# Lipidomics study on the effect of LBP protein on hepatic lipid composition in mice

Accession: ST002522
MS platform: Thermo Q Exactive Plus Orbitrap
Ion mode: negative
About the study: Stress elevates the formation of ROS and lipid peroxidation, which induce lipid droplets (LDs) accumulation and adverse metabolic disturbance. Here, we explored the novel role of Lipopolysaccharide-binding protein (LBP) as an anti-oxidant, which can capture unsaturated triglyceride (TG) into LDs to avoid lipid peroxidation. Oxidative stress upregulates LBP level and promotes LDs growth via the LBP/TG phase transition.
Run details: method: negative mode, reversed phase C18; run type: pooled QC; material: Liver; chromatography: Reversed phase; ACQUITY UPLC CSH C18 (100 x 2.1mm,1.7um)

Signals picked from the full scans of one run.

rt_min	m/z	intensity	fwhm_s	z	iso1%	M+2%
16.58	405.2676	8.9e4	52	1	25	-
16.63	1123.9369	4.3e5	7	1	63	26
16.63	715.5106	9.2e4	16	-	-	-
16.65	1097.9215	4.8e5	7	1	71	27
16.65	1004.8664	3.5e5	4	1	77	31
16.67	916.8350	1.0e5	7	1	60	-
16.70	804.5758	5.6e5	23	1	46	14
16.70	830.5924	5.2e5	24	1	46	-
16.70	854.5923	5.0e5	24	1	56	17
16.70	942.8505	2.3e5	6	1	69	24
16.77	1448.9687	2.9e5	14	1	122	-
16.77	377.2728	1.2e5	69	-	-	-
16.77	980.8668	1.1e5	6	1	57	-
16.77	405.3009	8.1e4	14	-	-	-
16.77	1425.9787	7.6e4	14	1	66	-
16.79	904.8347	7.7e5	6	1	65	21
16.79	248.9607	2.0e5	11	-	-	-
16.79	1111.9370	2.0e5	6	1	67	-
16.79	316.9477	1.3e5	9	-	-	-
16.79	361.1633	9.8e4	14	-	-	-
16.79	1475.9929	7.4e4	14	-	-	-
16.86	903.7668	1.3e5	6	1	64	-
16.89	766.5397	1.4e6	30	1	46	14
16.89	851.5643	3.5e5	48	-	-	-
16.89	742.5398	3.0e5	33	-	-	-
16.89	929.7827	1.9e5	6	1	63	-
16.89	885.5508	1.6e5	14	1	46	-
16.89	740.5216	1.2e5	33	1	42	-
16.89	792.5512	1.1e5	30	-	-	-
16.89	680.6201	7.4e4	20	1	49	-
16.91	387.1145	1.1e5	62	1	16	-
16.91	765.5267	1.0e5	33	-	-	-
16.91	257.0514	9.7e4	41	-	-	-
16.93	918.8508	6.0e5	4	1	64	23
16.93	1125.9527	3.8e5	7	1	71	26
16.93	294.1790	1.9e5	101	1	11	-
16.93	299.0987	1.5e5	92	1	12	-
16.93	405.3009	1.4e5	13	1	26	-
16.93	242.1760	1.3e5	120	1	17	-
16.93	243.1599	7.8e4	380	-	-	-
16.96	944.8661	3.1e5	6	1	78	26
17.01	1450.9828	2.3e5	67	1	120	-
17.01	361.1633	1.9e5	11	1	18	-
17.01	236.1051	1.8e5	14	-	-	-
17.01	221.1544	1.2e5	14	-	-	-
17.01	222.8777	7.6e4	16	-	-	-
17.03	1447.9651	3.0e5	72	1	95	-
17.03	215.0138	1.7e5	16	-	-	-
17.03	1475.9923	8.4e4	14	-	-	-
17.05	958.8818	9.6e5	7	1	67	26
17.05	207.0658	8.3e4	444	-	-	-
17.08	384.9351	7.6e4	10	-	-	-
17.19	850.5609	5.2e5	14	-	-	-
17.19	946.8814	2.7e5	6	1	70	18
17.19	764.5220	2.2e5	14	-	-	-
17.19	857.6758	1.5e5	14	-	-	-
17.19	885.5510	1.3e5	14	-	-	-
17.19	743.5434	1.3e5	14	-	-	-
17.19	831.6601	8.7e4	14	-	-	-
17.22	367.9064	4.3e5	42	-	-	-
17.24	248.9613	3.2e5	31	-	-	-
17.24	266.1513	9.7e4	194	-	-	-
17.24	1454.0050	9.6e4	52	-	-	-
17.24	333.1352	9.5e4	37	-	-	-
17.24	276.0521	8.5e4	31	-	-	-
17.31	960.8976	4.5e5	6	1	75	24
17.31	950.8681	9.5e4	4	-	-	-
17.31	384.9353	7.6e4	37	-	-	-
17.31	214.9972	7.4e4	303	-	-	-
17.34	834.5275	9.4e4	48	1	57	-
17.34	810.5297	7.5e4	38	1	46	-
17.36	1555.2314	8.7e4	7	1	44	-
17.36	309.2071	8.2e4	430	-	-	-
17.39	316.9477	1.8e5	31	-	-	-
17.39	435.8939	9.0e4	38	-	-	-
17.41	341.2696	8.0e4	424	-	-	-
17.46	265.1478	6.8e5	195	-	-	-
17.46	391.2255	9.7e4	64	1	29	-
17.48	216.0061	8.8e4	122	-	-	-
17.57	294.9501	1.5e5	31	1	15	-
17.64	243.9529	2.2e5	23	-	-	-
17.81	804.5756	9.2e5	9	1	43	12
17.81	826.5611	7.5e5	9	1	51	-
17.81	854.5921	7.2e5	9	1	49	18
17.81	830.5923	6.9e5	9	1	51	26
17.81	878.5921	2.9e5	9	1	46	24
17.81	742.5395	2.6e5	9	-	-	-
17.81	852.5724	1.9e5	10	1	39	-
17.81	778.5609	1.6e5	9	1	52	-
17.81	666.6049	9.8e4	48	-	-	-
17.81	858.6789	9.1e4	9	-	-	-
17.81	870.5478	7.9e4	13	1	39	-
17.81	794.5329	7.8e4	7	-	-	-
18.23	1326.1873	1.5e5	4	1	111	-
18.39	850.5610	1.2e6	5	1	53	-
18.39	762.5084	1.2e6	5	1	45	-
18.39	790.5399	8.5e5	5	1	44	13
18.39	878.5925	5.6e5	5	1	50	-
18.39	692.6200	4.4e5	5	1	51	-
18.39	738.5084	4.3e5	5	1	48	-
18.39	742.5396	4.1e5	5	1	41	15
18.39	778.5611	3.7e5	5	-	-	-
18.39	714.5084	3.2e5	5	1	39	-
18.39	694.6352	2.9e5	5	1	45	-
18.39	857.6755	2.8e5	5	1	58	-
18.39	859.6908	2.1e5	5	-	-	-
18.39	885.5508	2.1e5	5	1	52	-
18.39	788.5232	2.0e5	5	1	42	-
18.39	582.5108	1.9e5	5	-	-	-
18.39	666.6047	1.9e5	5	1	48	-
18.39	831.6609	1.7e5	5	-	-	-
18.39	680.6203	1.4e5	5	-	-	-
18.39	747.5668	1.3e5	10	-	-	-
18.39	800.5451	1.1e5	5	-	-	-
18.39	876.5769	9.8e4	10	-	-	-
18.39	690.6048	9.1e4	7	-	-	-
18.39	870.5482	8.5e4	5	-	-	-
18.39	816.5353	8.4e4	8	-	-	-
18.39	844.5648	7.8e4	6	-	-	-
18.72	299.9189	4.4e5	214	-	-	-
18.93	201.8016	4.2e5	91	-	-	-
18.93	241.7577	1.2e5	91	-	-	-
19.10	321.8139	3.0e5	104	1	13	38
19.10	261.7750	1.3e5	94	-	-	-
19.12	216.0061	7.5e4	90	-	-	-
19.21	319.8169	3.0e5	94	-	-	-
19.21	346.8819	1.7e5	114	-	-	-
19.21	344.8850	1.7e5	125	-	-	-
19.21	553.8393	1.5e5	153	-	-	-
19.21	311.2016	1.5e5	204	-	-	-
19.21	263.7720	1.4e5	84	-	-	-
19.21	243.7549	8.9e4	92	-	-	-
19.33	345.9088	1.2e5	126	-	-	-
19.33	207.1386	1.1e5	192	-	-	-
19.33	539.7870	9.8e4	157	1	30	-
19.35	325.2171	9.0e4	200	-	-	-
19.42	221.8420	2.1e5	133	-	-	-
19.44	255.8220	9.1e5	133	-	-	-
19.44	219.8450	2.9e5	137	-	-	-
19.47	297.8690	6.6e5	101	-	-	-
19.47	299.8659	6.1e5	102	1	7	37
19.47	495.1085	7.5e4	123	-	-	-
19.49	257.8189	9.5e5	132	-	-	-
19.51	259.8158	3.6e5	133	-	-	-
19.63	492.1090	3.0e5	125	1	26	98
19.63	496.1026	1.3e5	122	-	-	-
19.63	205.8392	7.5e4	122	-	-	-
19.66	261.8923	1.0e5	108	-	-	-
19.91	399.9272	7.6e4	70	-	-	-
20.22	359.8761	8.7e4	94	-	-	-
20.24	212.9105	2.4e5	121	-	-	-
20.24	316.9091	7.8e4	121	-	-	-
20.26	212.8494	1.9e5	53	-	-	-
20.26	209.8493	1.4e5	32	-	-	-
20.26	210.8484	1.3e5	31	-	-	-
20.26	206.8503	1.0e5	14	-	-	-
20.26	208.8483	8.7e4	78	-	-	-
20.31	357.8785	1.9e5	76	1	16	-
20.33	208.0645	5.3e5	147	1	8	5
20.33	200.8583	2.0e5	49	-	-	-
20.33	258.9006	9.2e4	52	-	-	-
20.36	554.8407	1.0e5	79	1	39	-
20.36	425.8653	7.7e4	20	-	-	-
20.38	340.9400	1.3e5	39	1	31	-
20.38	216.0061	7.6e4	39	-	-	-
20.40	294.9501	3.3e5	11	1	12	-
20.43	367.9064	5.2e5	34	1	17	-
20.45	204.9399	2.1e5	30	-	-	-
20.45	202.9392	1.4e5	35	-	-	-
20.45	203.9404	7.9e4	28	-	-	-
20.48	201.9403	1.2e5	28	-	-	-
20.48	206.9420	9.0e4	27	-	-	-
20.50	387.1144	1.2e5	18	-	-	-
20.50	1124.3766	1.2e5	17	1	34	79
20.52	503.8815	2.3e5	25	-	-	-
20.52	1122.3785	9.5e4	17	1	39	-
20.55	216.0061	7.4e4	11	-	-	-
20.57	442.8940	9.5e4	21	-	-	-
20.59	435.8939	2.8e5	29	-	-	-
20.59	571.8694	1.4e5	23	1	22	-
20.59	639.8569	1.1e5	24	-	-	-
20.59	510.8814	1.1e5	23	-	-	-
20.59	646.8567	9.4e4	21	-	-	-
20.59	707.8441	9.4e4	23	1	32	-
20.59	578.8698	8.7e4	27	-	-	-
20.59	306.9190	8.2e4	28	-	-	-
20.62	452.9228	7.8e5	24	1	9	5
20.62	412.8522	1.2e5	22	1	28	-
20.62	810.5298	9.0e4	27	1	42	-
20.64	316.9477	8.9e5	23	1	7	2
20.64	520.9101	7.7e5	24	1	9	4
20.64	384.9353	7.2e5	23	1	7	3
20.64	588.8983	7.2e5	23	-	-	-
20.64	724.8730	3.6e5	23	-	-	-
20.64	792.8607	2.8e5	21	1	14	-
20.66	248.9607	8.1e5	20	-	-	-
20.66	400.9091	7.5e4	30	-	-	-
20.69	235.9257	3.6e5	20	-	-	-
20.69	468.8966	1.4e5	28	-	-	-
20.71	656.8858	4.7e5	24	-	-	-
20.71	394.8906	2.1e5	13	-	-	-
20.71	928.8362	1.1e5	21	1	21	-
20.71	326.9032	8.6e4	10	-	-	-
20.73	860.8482	1.6e5	21	1	19	-
20.78	672.8596	1.6e5	25	1	14	11
20.81	604.8725	1.8e5	27	-	-	-
20.81	536.8841	1.8e5	28	-	-	-
20.81	740.8472	1.5e5	24	-	-	-
20.81	808.8347	1.1e5	24	1	21	-
20.97	804.5755	9.1e5	11	1	45	12
20.97	826.5611	7.9e5	14	1	52	-
20.97	830.5922	7.3e5	13	1	49	21
20.97	850.5610	6.2e5	21	1	53	-
20.97	854.5922	5.9e5	14	1	54	17
20.97	766.5398	5.0e5	20	1	48	15
20.97	762.5082	3.3e5	21	1	52	-
20.97	692.6203	3.1e5	24	1	44	-
20.97	790.5397	2.4e5	20	1	73	31
20.97	878.5922	2.1e5	20	1	51	24
20.97	694.6350	1.8e5	23	1	45	9
20.97	778.5611	1.7e5	13	1	37	-
20.97	582.5110	1.5e5	20	1	31	-
20.97	738.5084	1.4e5	20	1	44	-
20.97	742.5395	1.4e5	18	1	46	20
20.97	666.6049	1.4e5	23	-	-	-
20.97	857.6759	1.3e5	20	1	68	-
20.97	714.5088	1.2e5	16	1	38	28
20.97	540.3307	1.2e5	24	1	26	-
20.97	859.6901	8.7e4	13	1	38	-
20.97	831.6610	8.7e4	16	1	45	-
20.97	438.0983	8.6e4	4	-	-	-
20.97	885.5502	7.8e4	16	1	43	-
20.97	800.5455	7.7e4	16	1	45	-
20.99	362.9407	1.2e5	49	1	21	-
21.04	231.9313	1.3e6	6	-	-	-
21.04	366.9054	9.4e5	6	-	-	-
21.04	206.9722	8.0e5	6	-	-	-
21.04	247.9827	4.3e5	4	-	-	-
21.04	420.8411	3.6e5	9	-	-	-
21.04	264.0300	3.6e5	3	-	-	-
21.04	233.9303	3.2e5	4	-	-	-
21.04	205.9879	2.3e5	6	-	-	-
21.04	204.9799	2.1e5	6	-	-	-
21.04	200.8583	1.7e5	7	-	-	-
21.04	232.9309	1.3e5	6	-	-	-
21.04	221.0243	1.2e5	10	-	-	-
21.06	226.9659	8.7e4	47	-	-	-
22.55	802.5611	4.5e5	6	1	47	-
22.55	826.5611	2.3e5	6	1	52	-
22.55	540.3306	1.2e5	6	1	31	-
22.55	851.5646	1.1e5	6	1	64	-
22.74	802.5611	4.0e5	6	1	44	-
22.74	826.5610	2.1e5	6	1	49	-
22.74	540.3306	1.2e5	6	1	31	-
22.88	802.5612	5.6e5	6	1	49	-
22.88	826.5612	3.0e5	6	1	54	28
22.88	850.5609	2.6e5	6	1	50	27
22.88	830.5921	1.7e5	6	1	42	24
22.88	540.3306	1.4e5	6	1	29	-
22.88	854.5922	1.4e5	6	1	44	-
22.88	762.5082	1.1e5	6	1	48	-
23.16	802.5611	4.2e5	6	1	44	-
23.16	826.5614	2.2e5	6	1	48	27
23.16	850.5610	2.0e5	6	1	42	-
23.16	540.3306	1.7e5	6	1	26	-
23.16	804.5748	1.6e5	6	1	43	-
23.28	802.5611	4.4e5	6	1	49	-
23.28	826.5611	2.6e5	6	1	54	-
23.28	850.5611	2.0e5	6	1	46	-
23.28	804.5750	1.8e5	6	1	40	-
23.28	540.3307	1.7e5	6	1	37	-
23.28	830.5921	1.4e5	6	1	43	-
23.28	854.5929	1.2e5	6	1	55	-
23.28	762.5081	1.0e5	6	1	47	-
23.28	692.6203	7.7e4	6	1	47	-
23.28	480.3094	7.5e4	6	-	-	-
23.44	802.5612	4.2e5	6	1	47	-
23.44	826.5611	2.4e5	6	1	43	-
23.44	850.5610	1.8e5	6	1	54	-
23.44	804.5750	1.7e5	6	-	-	-
23.44	830.5927	1.3e5	6	-	-	-
23.44	854.5922	1.2e5	6	1	46	24
23.44	762.5079	9.3e4	6	-	-	-
23.44	692.6201	7.8e4	7	-	-	-
23.54	802.5612	5.1e5	6	1	48	-
23.54	826.5610	3.0e5	6	1	49	27
23.54	850.5610	2.4e5	6	1	46	28
23.54	540.3306	1.7e5	6	1	27	-
23.54	830.5927	1.3e5	6	1	53	-
23.54	854.5921	1.3e5	6	1	48	-
23.54	480.3096	9.7e4	6	-	-	-
23.54	568.3627	7.4e4	6	-	-	-
23.84	802.5613	4.5e5	6	1	51	-
23.84	826.5613	2.7e5	6	1	49	-
23.84	850.5613	2.2e5	6	1	44	29
23.84	830.5922	1.3e5	6	1	56	24
23.84	540.3307	1.3e5	6	-	-	-
23.84	854.5916	1.1e5	6	1	45	-
23.84	766.5397	1.0e5	6	1	47	-
23.84	762.5077	9.6e4	6	1	57	-
